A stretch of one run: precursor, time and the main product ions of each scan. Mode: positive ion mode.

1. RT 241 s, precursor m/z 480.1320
mz, abundance
133.1000, 37
171.1167, 30
172.0758, 51
176.0717, 60
188.0719, 36
197.0937, 87
202.0850, 178
203.0867, 41
239.0930, 95
244.1310, 148
245.1387, 33
249.0748, 90
251.0683, 313
269.0768, 45
272.1274, 999
273.0638, 41
273.1319, 330
274.1320, 57
299.2370, 43
304.0969, 99
305.1038, 41
461.2337, 47
462.2482, 36
480.1291, 264

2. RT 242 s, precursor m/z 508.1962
mz, abundance
77.0373, 50
93.0703, 48
97.0295, 45
105.0329, 877
106.0371, 96
107.0534, 58
109.0296, 45
121.0650, 431
122.0568, 128
127.0399, 125
138.0895, 378
185.1098, 67
213.0930, 47
228.1035, 43
231.0613, 57
249.0035, 65
249.0739, 999
250.0776, 238
251.0683, 361
252.0759, 61
267.0771, 85
269.0775, 89
279.1588, 62
281.0783, 856
282.0872, 113
283.0947, 173
289.0509, 90
295.1155, 50
299.0858, 182
311.1409, 45
371.1263, 61
465.3012, 45
480.7041, 48
505.2070, 47
506.2289, 78
508.1926, 371

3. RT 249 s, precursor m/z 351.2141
mz, abundance
120.0460, 20
123.0544, 17
131.0015, 16
134.0938, 17
147.0451, 20
159.1160, 15
187.0688, 16
191.9757, 21
200.1104, 15
203.0673, 22
210.1280, 17
211.0711, 20
215.0365, 24
217.0913, 15
226.1249, 15
227.0659, 17
237.0850, 17
247.0610, 18
248.0993, 17
249.0530, 15
250.0429, 16
256.0546, 19
276.2147, 22
278.0262, 16
299.0312, 14
306.1294, 15
308.1323, 16
310.0727, 16
311.1418, 17
326.1012, 16
328.1694, 18
331.1862, 15
340.0992, 20
349.1390, 162
349.1941, 96
351.2132, 999

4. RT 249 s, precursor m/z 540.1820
mz, abundance
105.0316, 28
107.0847, 38
127.0402, 50
131.0886, 29
145.0988, 53
147.1134, 64
157.0972, 26
161.1352, 29
169.0976, 31
187.1449, 29
243.1745, 29
251.0665, 111
252.0697, 43
270.0920, 33
281.0786, 419
282.0797, 118
283.0829, 42
288.0840, 37
299.0881, 155
299.1216, 36
300.0914, 48
310.0699, 81
311.0736, 30
314.1265, 50
317.0814, 165
318.0849, 36
349.1411, 52
355.2307, 51
373.2353, 40
387.2549, 32
417.2699, 77
418.2677, 46
477.2876, 176
478.2916, 64
537.3013, 32
540.1830, 999

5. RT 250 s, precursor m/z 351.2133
mz, abundance
84.9604, 17
134.0608, 19
145.0990, 13
161.0289, 14
161.1287, 24
163.1091, 15
175.0363, 21
181.0270, 16
191.1073, 16
196.1176, 18
203.0310, 14
208.0794, 14
229.0871, 18
235.0363, 14
235.1272, 13
247.0911, 36
265.1132, 17
267.0263, 21
271.1292, 16
275.1958, 25
280.1430, 21
285.1656, 14
288.1382, 15
292.2207, 14
300.0586, 14
302.0918, 19
304.0767, 17
307.1367, 16
319.1954, 18
323.1213, 15
345.2666, 14
349.0219, 19
349.1400, 291
349.1957, 87
349.2301, 20
351.2151, 999

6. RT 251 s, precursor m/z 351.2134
mz, abundance
110.0987, 9
126.0926, 6
131.0745, 5
132.0432, 15
135.0757, 9
147.1148, 10
159.1222, 9
171.0763, 6
171.1055, 7
173.0546, 7
187.0829, 6
195.1174, 7
203.1443, 8
204.0766, 8
211.1408, 8
218.0819, 6
221.0908, 7
222.2083, 6
230.0785, 10
231.0894, 28
235.1363, 6
247.0868, 31
271.0833, 6
271.1653, 6
275.0841, 19
282.9964, 6
283.1125, 10
291.0567, 7
294.2450, 10
298.0669, 7
306.1166, 15
321.0789, 7
328.1624, 10
349.1398, 138
349.1995, 69
351.2140, 999

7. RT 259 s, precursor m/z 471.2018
mz, abundance
81.0329, 335
119.0854, 406
121.0646, 391
131.0846, 483
133.1024, 332
141.0675, 323
159.0793, 329
161.0583, 560
183.0803, 403
185.0945, 356
189.0533, 332
196.0885, 385
213.0958, 344
217.1236, 397
223.1086, 356
229.0856, 999
241.1017, 302
243.1015, 377
259.0935, 412
260.1214, 365
271.0995, 335
271.1372, 338
281.1584, 362
307.1319, 406
321.1867, 296
333.1518, 368
347.1642, 679
365.1713, 729
391.1946, 486
411.1844, 380
413.1979, 504
425.2006, 412
426.1985, 290
453.1886, 290
469.2397, 300
471.2025, 958

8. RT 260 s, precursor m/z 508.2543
mz, abundance
105.0684, 87
119.0842, 156
133.1035, 122
145.1021, 92
161.0598, 279
161.0967, 115
161.1338, 92
169.1012, 100
189.0479, 87
203.0715, 103
209.0779, 99
217.0889, 89
221.1369, 103
224.1066, 117
249.1262, 97
251.0684, 471
252.0729, 163
259.0934, 113
260.1012, 113
268.0612, 105
281.0815, 999
281.1150, 129
282.0871, 90
295.1786, 127
299.0905, 296
321.1936, 87
329.1333, 119
341.2015, 240
341.2321, 117
351.1961, 84
369.2085, 127
385.2063, 160
413.1944, 110
425.1992, 97
430.2246, 87
491.2186, 185

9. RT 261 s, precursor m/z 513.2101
mz, abundance
134.0590, 65
139.0468, 67
147.0449, 215
169.0996, 111
175.0426, 145
186.0869, 60
187.0387, 186
187.1088, 65
188.1542, 67
189.0508, 57
197.0781, 78
203.0695, 513
204.0760, 103
213.0478, 70
227.0744, 59
229.0489, 92
237.1113, 57
239.1805, 97
245.0777, 122
245.1429, 73
251.0704, 301
259.0949, 246
267.0942, 78
268.0678, 159
269.1622, 81
281.0796, 112
282.0826, 59
283.0532, 108
286.1100, 81
353.1411, 63
362.2410, 59
366.1031, 69
368.2235, 61
511.0941, 73
511.1940, 110
513.2130, 999

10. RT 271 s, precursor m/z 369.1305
mz, abundance
95.0869, 58
105.0697, 75
110.9730, 57
111.0627, 48
121.0219, 46
125.0948, 47
135.0441, 67
135.1183, 55
151.1079, 62
159.1193, 48
175.1103, 53
177.1299, 47
179.0456, 63
179.1449, 61
187.1107, 48
189.0895, 48
195.1431, 61
201.0090, 46
207.0590, 104
214.0490, 47
233.1486, 52
259.0456, 51
263.0565, 42
275.2023, 74
277.2189, 42
284.0702, 46
300.0795, 42
313.0927, 51
317.0926, 52
329.1281, 42
350.1635, 44
355.6583, 47
365.0557, 44
367.2050, 76
367.2405, 57
369.1328, 999

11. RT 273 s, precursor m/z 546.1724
mz, abundance
245.0806, 74
267.0615, 346
268.0736, 32
285.0724, 77
302.1001, 999
303.1040, 216

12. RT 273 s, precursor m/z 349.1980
mz, abundance
81.0333, 21
81.0694, 25
107.0824, 22
124.0381, 22
132.0836, 20
157.0960, 23
161.1063, 17
179.0737, 16
197.0198, 19
197.0591, 15
202.9966, 16
222.9477, 20
229.0257, 21
237.1737, 20
242.9684, 20
243.1008, 16
247.0808, 17
248.1299, 30
257.1948, 26
265.1491, 19
269.0112, 27
271.0300, 19
275.1988, 36
276.2109, 22
303.0625, 20
304.0577, 19
305.1465, 38
307.0601, 17
308.0442, 27
316.1010, 21
321.0668, 20
325.0687, 25
327.0562, 21
331.2076, 16
347.1182, 17
349.1992, 999

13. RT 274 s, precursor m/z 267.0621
mz, abundance
97.0905, 82
127.0794, 90
130.0706, 111
137.0568, 82
138.0930, 133
143.0825, 55
145.0978, 74
149.0647, 76
163.0723, 46
166.0755, 57
171.1000, 63
180.0002, 53
181.1211, 69
184.0439, 76
187.0714, 69
191.0959, 57
192.0704, 78
193.0378, 72
193.1209, 67
205.1029, 78
206.1139, 69
206.1913, 36
208.0825, 84
218.0951, 69
221.9786, 63
224.1041, 57
231.1408, 53
232.1148, 67
236.0817, 61
245.0906, 76
248.1485, 63
252.2315, 57
264.9976, 69
265.0899, 120
265.1733, 63
267.0641, 999

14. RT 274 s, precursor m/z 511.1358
mz, abundance
134.0565, 31
245.0782, 60
251.0704, 144
265.0847, 124
267.0613, 999
268.0665, 187
281.0770, 165
285.0733, 131
395.0916, 31

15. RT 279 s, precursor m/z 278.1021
mz, abundance
113.0590, 131
121.0265, 198
133.0265, 57
148.0384, 36
166.0489, 999
167.0538, 133
175.0741, 42
278.1058, 91

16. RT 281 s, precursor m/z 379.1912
mz, abundance
95.0097, 128
159.0083, 999
160.0098, 45
161.0048, 37
379.1924, 127

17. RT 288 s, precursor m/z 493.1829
mz, abundance
95.0483, 44
105.0683, 37
120.0848, 35
125.0957, 42
130.0718, 43
137.0948, 48
144.0881, 48
162.0517, 42
183.1095, 41
188.0758, 51
196.1286, 41
217.1904, 51
220.1070, 44
226.1831, 38
252.1261, 39
259.0984, 94
260.1014, 88
265.0846, 53
266.1116, 123
267.1084, 49
271.1572, 43
272.0552, 41
292.0905, 50
292.1993, 40
309.1436, 57
309.2043, 51
395.2548, 53
413.1849, 41
420.0810, 39
422.2094, 48
437.1728, 44
447.1233, 39
473.2002, 78
490.2745, 55
490.3497, 37
493.1841, 999

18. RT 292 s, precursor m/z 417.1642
mz, abundance
134.0591, 999
135.0621, 104
417.1660, 142

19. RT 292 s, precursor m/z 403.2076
mz, abundance
134.0600, 22
145.0635, 27
146.0654, 41
152.0681, 39
161.0216, 22
163.0858, 26
183.0867, 26
185.0994, 24
207.0802, 24
209.1200, 29
211.0961, 24
228.0749, 34
237.0898, 26
238.1479, 28
241.0479, 23
244.3073, 27
257.1814, 32
259.1496, 22
271.0699, 24
276.2069, 24
291.9937, 22
302.1815, 24
303.0350, 29
313.1226, 23
322.0743, 24
324.0554, 22
334.1195, 27
335.1245, 32
335.1710, 22
357.0643, 22
361.2338, 37
365.1822, 22
369.1455, 30
376.2499, 22
401.1875, 59
403.2075, 999

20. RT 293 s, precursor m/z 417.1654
mz, abundance
106.0665, 32
116.0498, 39
134.0590, 999
135.0617, 63
417.1664, 220

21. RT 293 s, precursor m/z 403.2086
mz, abundance
117.0663, 19
131.0883, 18
142.9240, 17
163.0757, 19
176.0763, 21
177.0899, 18
189.1279, 16
193.0860, 16
204.1136, 19
223.0237, 19
228.9950, 16
244.0620, 17
245.0899, 19
280.1205, 20
281.0784, 25
282.0523, 18
285.1168, 17
286.0923, 19
289.1743, 16
293.2156, 23
294.0451, 17
294.0842, 17
303.2298, 21
334.1185, 33
335.1295, 47
346.2113, 19
349.2376, 41
351.2679, 18
373.1075, 33
375.0674, 31
376.0800, 19
383.1625, 17
401.1245, 21
401.1565, 24
401.2806, 29
403.2091, 999

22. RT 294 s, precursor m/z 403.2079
mz, abundance
102.0585, 79
133.0453, 48
147.0443, 119
152.0748, 51
163.1490, 51
165.1276, 55
186.0915, 57
187.0402, 58
193.0847, 59
195.0688, 52
196.0799, 50
197.1264, 52
198.1341, 51
205.1308, 50
216.1136, 57
229.0795, 48
229.1230, 48
233.1641, 84
238.1877, 50
250.0522, 82
260.1034, 48
279.1172, 69
283.0650, 47
300.0828, 58
310.1470, 48
327.1601, 54
335.1248, 82
348.2129, 51
349.2360, 111
361.2522, 87
384.1419, 58
385.1494, 57
386.7106, 64
391.7458, 50
401.6565, 69
403.2101, 999

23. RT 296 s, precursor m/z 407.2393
mz, abundance
81.0693, 49
84.0887, 39
117.0680, 61
134.0618, 45
138.0487, 34
140.0757, 43
152.0680, 35
159.1096, 36
160.0737, 39
160.1163, 33
163.0353, 53
168.0841, 48
191.1030, 34
214.0661, 47
214.0927, 53
232.0971, 33
239.0512, 40
239.1432, 40
245.0599, 35
251.0938, 50
266.0271, 40
276.0556, 38
295.1467, 42
302.1212, 34
309.0571, 51
328.0473, 36
333.0819, 37
336.2059, 37
339.2334, 33
362.2437, 50
363.2070, 34
367.0560, 49
374.7026, 40
405.1110, 37
405.2200, 902
407.2385, 999

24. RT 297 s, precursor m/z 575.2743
mz, abundance
127.0393, 69
175.0344, 79
189.0517, 99
191.0296, 136
203.0347, 283
217.0503, 79
226.0671, 55
229.0845, 304
230.0896, 78
241.0868, 78
243.0663, 190
243.1759, 97
245.0831, 72
245.1280, 61
257.0799, 91
259.0955, 433
260.1072, 81
271.1023, 62
272.0467, 61
272.0939, 99
294.0728, 81
316.1472, 181
324.1242, 307
324.2364, 67
329.1693, 56
334.1479, 67
345.2417, 337
349.1403, 425
350.1408, 65
419.1128, 128
469.2213, 74
487.1811, 283
488.1828, 72
572.1866, 129
573.1738, 165
575.2753, 999

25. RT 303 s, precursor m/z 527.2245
mz, abundance
81.0731, 52
166.0601, 56
189.0518, 77
192.0742, 50
199.1110, 75
211.0896, 71
213.0628, 53
219.1703, 69
233.1169, 68
236.1122, 51
239.1782, 72
246.1379, 62
251.1246, 54
256.1283, 57
259.0962, 57
265.0785, 101
267.0591, 55
267.0940, 138
268.0692, 73
269.1288, 108
281.0750, 169
282.0768, 71
283.0944, 92
284.1037, 51
285.0758, 53
285.1130, 50
295.1662, 58
300.1544, 51
395.2091, 83
492.2097, 58
524.2403, 56
524.3476, 51
525.1553, 206
525.2735, 84
525.3137, 60
527.2262, 999

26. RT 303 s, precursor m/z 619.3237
mz, abundance
81.0300, 118
125.0578, 111
134.0572, 47
167.1075, 39
183.1002, 34
185.0986, 33
201.1225, 51
203.0323, 77
230.0944, 35
259.1661, 819
260.1396, 32
260.1707, 133
273.0628, 48
281.0764, 560
282.0804, 62
283.0929, 233
284.0926, 61
286.0717, 31
299.0870, 139
302.1060, 45
313.1470, 54
361.2335, 999
362.2380, 263
363.1792, 40
363.2461, 38
462.2084, 30
483.5123, 32
540.0073, 36
616.1993, 32
616.3593, 47
617.2119, 30

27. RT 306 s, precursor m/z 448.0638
mz, abundance
136.0181, 40
165.9769, 106
194.0093, 999
195.0108, 140
196.0040, 95
281.0771, 400
282.0832, 55
448.0647, 223

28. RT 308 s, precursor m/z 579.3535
mz, abundance
119.0876, 133
134.0569, 163
143.0839, 123
151.1099, 130
157.1025, 162
159.1199, 99
169.1105, 115
173.1294, 182
179.0878, 145
187.1470, 152
195.1153, 143
197.1376, 101
223.1504, 189
224.1061, 121
227.1788, 123
239.1860, 135
259.1009, 133
259.1700, 145
266.1527, 94
273.0584, 113
279.2023, 96
295.1432, 94
311.2372, 150
330.1573, 99
345.2349, 96
349.1383, 999
350.1431, 288
373.2422, 120
397.2767, 99
415.2890, 192
416.2968, 157
459.3188, 221
501.3267, 141
519.3298, 698
520.3381, 148
579.3521, 335

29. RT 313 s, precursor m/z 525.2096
mz, abundance
107.0495, 44
130.9941, 49
135.1048, 46
179.0843, 39
185.1324, 41
194.0934, 102
203.0786, 53
213.0832, 44
219.1010, 39
226.1225, 40
229.0876, 70
240.1032, 46
243.0637, 51
251.1227, 42
264.1021, 40
265.0806, 156
266.1209, 39
266.1565, 72
267.0876, 64
273.1877, 45
281.0800, 53
297.0529, 50
303.1632, 65
318.1258, 48
321.1498, 93
323.1438, 51
363.1953, 41
411.1286, 41
416.1452, 40
431.3259, 53
433.0457, 46
439.1605, 56
443.2253, 45
477.2516, 54
523.2701, 139
525.2106, 999

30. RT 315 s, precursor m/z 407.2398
mz, abundance
405.2262, 32
407.2401, 999

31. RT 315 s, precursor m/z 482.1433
mz, abundance
121.0263, 25
121.1039, 30
131.0474, 27
133.1021, 41
147.1128, 46
157.1045, 28
159.1126, 36
167.0640, 34
193.1184, 30
201.0395, 68
201.1639, 29
216.0651, 31
225.1584, 26
229.0343, 44
229.0887, 29
244.0595, 817
245.0660, 116
251.0671, 187
252.0718, 29
269.0769, 30
272.0549, 766
273.0566, 189
274.0635, 160
403.1782, 27
421.1962, 36
435.0875, 34
464.1289, 100
465.1282, 28
467.3199, 46
479.2002, 28
479.3000, 28
482.1451, 999

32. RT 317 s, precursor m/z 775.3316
mz, abundance
177.0535, 73
205.0488, 984
206.0526, 109
259.0970, 104
261.1121, 999
261.1831, 56
262.1148, 183

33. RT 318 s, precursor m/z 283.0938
mz, abundance
115.0667, 30
146.0389, 36
161.1148, 28
162.0885, 97
168.0806, 76
178.0790, 53
180.0800, 58
181.0837, 87
190.0548, 28
194.0982, 61
195.1071, 58
196.1137, 50
197.0798, 33
204.0509, 28
206.0962, 42
207.0652, 50
211.0606, 36
220.1127, 53
221.1166, 40
222.0889, 151
224.1096, 52
229.0869, 93
230.0982, 40
234.0873, 60
238.1358, 36
248.1070, 47
249.1190, 48
258.0464, 38
259.0792, 67
264.1404, 209
267.0486, 84
268.0745, 52
270.0811, 28
272.0518, 37
273.0778, 68
283.0957, 999

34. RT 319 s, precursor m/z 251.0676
mz, abundance
134.0594, 15
251.0677, 999

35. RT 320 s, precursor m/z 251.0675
mz, abundance
99.0427, 9
134.0594, 79
135.0636, 7
152.0729, 5
251.0680, 999

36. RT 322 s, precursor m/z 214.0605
mz, abundance
115.0523, 21
128.0622, 62
129.0678, 60
130.0760, 14
139.0555, 25
143.0462, 18
144.0579, 43
145.0644, 41
155.0562, 16
157.0631, 208
158.0677, 27
169.0635, 116
170.0685, 29
171.0431, 69
176.0451, 17
185.0590, 263
186.0650, 77
187.0704, 13
197.0571, 13
199.0376, 66
214.0612, 999

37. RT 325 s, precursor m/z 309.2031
mz, abundance
105.0325, 999
106.0386, 52
132.0831, 30
134.0602, 60
144.0823, 34
175.0364, 37
229.0878, 57
240.1015, 500
241.1054, 95
309.2043, 915

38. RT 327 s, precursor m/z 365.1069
mz, abundance
97.0621, 23
137.0609, 25
137.0944, 19
139.0721, 30
156.0886, 20
161.1328, 23
165.0683, 45
175.0355, 38
179.1113, 29
183.1170, 29
185.1290, 21
187.0368, 21
211.0720, 29
213.0540, 35
213.1635, 51
219.1828, 20
228.0692, 31
228.1800, 22
229.0882, 115
231.0366, 36
243.0947, 22
243.1241, 26
258.0760, 28
267.0669, 32
273.0505, 43
275.1969, 32
291.0608, 52
292.0713, 20
309.0732, 118
345.1289, 21
346.1393, 33
356.0992, 73
363.1345, 21
363.2030, 23
363.2288, 27
365.1076, 999

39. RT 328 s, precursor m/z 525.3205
mz, abundance
105.0334, 687
135.0771, 48
137.0583, 48
175.0371, 101
183.1200, 57
187.0416, 113
203.1825, 57
211.1437, 50
214.0598, 58
225.0679, 65
227.0745, 50
227.1390, 54
228.0747, 57
229.0863, 296
230.0868, 64
231.1034, 59
241.1227, 63
244.0630, 58
245.0851, 56
254.1168, 999
255.1206, 294
265.1188, 66
266.0748, 74
267.0631, 55
273.0879, 51
274.0649, 77
282.1526, 67
297.0929, 60
311.0591, 60
315.1081, 67
367.2564, 130
403.2044, 187
411.1383, 179
451.1552, 64
523.1585, 93
525.3194, 842

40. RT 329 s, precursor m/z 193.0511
mz, abundance
95.0829, 52
105.0685, 62
116.0619, 48
121.0308, 108
123.0133, 79
124.0340, 121
129.0666, 135
132.0188, 56
133.0650, 50
133.1028, 102
134.0202, 246
135.0427, 233
136.1164, 64
139.0506, 58
142.0070, 77
143.0241, 129
147.1138, 50
150.0309, 123
151.0610, 71
152.0283, 343
152.1912, 94
153.0673, 64
155.0870, 123
161.0349, 866
164.0696, 96
165.0912, 56
166.0847, 175
167.0869, 69
170.0398, 502
178.0286, 339
179.0455, 254
179.0922, 58
181.0838, 90
182.0295, 77
187.0776, 48
193.0505, 999

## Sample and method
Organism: Citrus sinensis
Instrument: maXis 4G
Preparation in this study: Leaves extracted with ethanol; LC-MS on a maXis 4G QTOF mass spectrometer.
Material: leaf
Extract: ethanol
Method: maXis 4G LC-MS
Dataset: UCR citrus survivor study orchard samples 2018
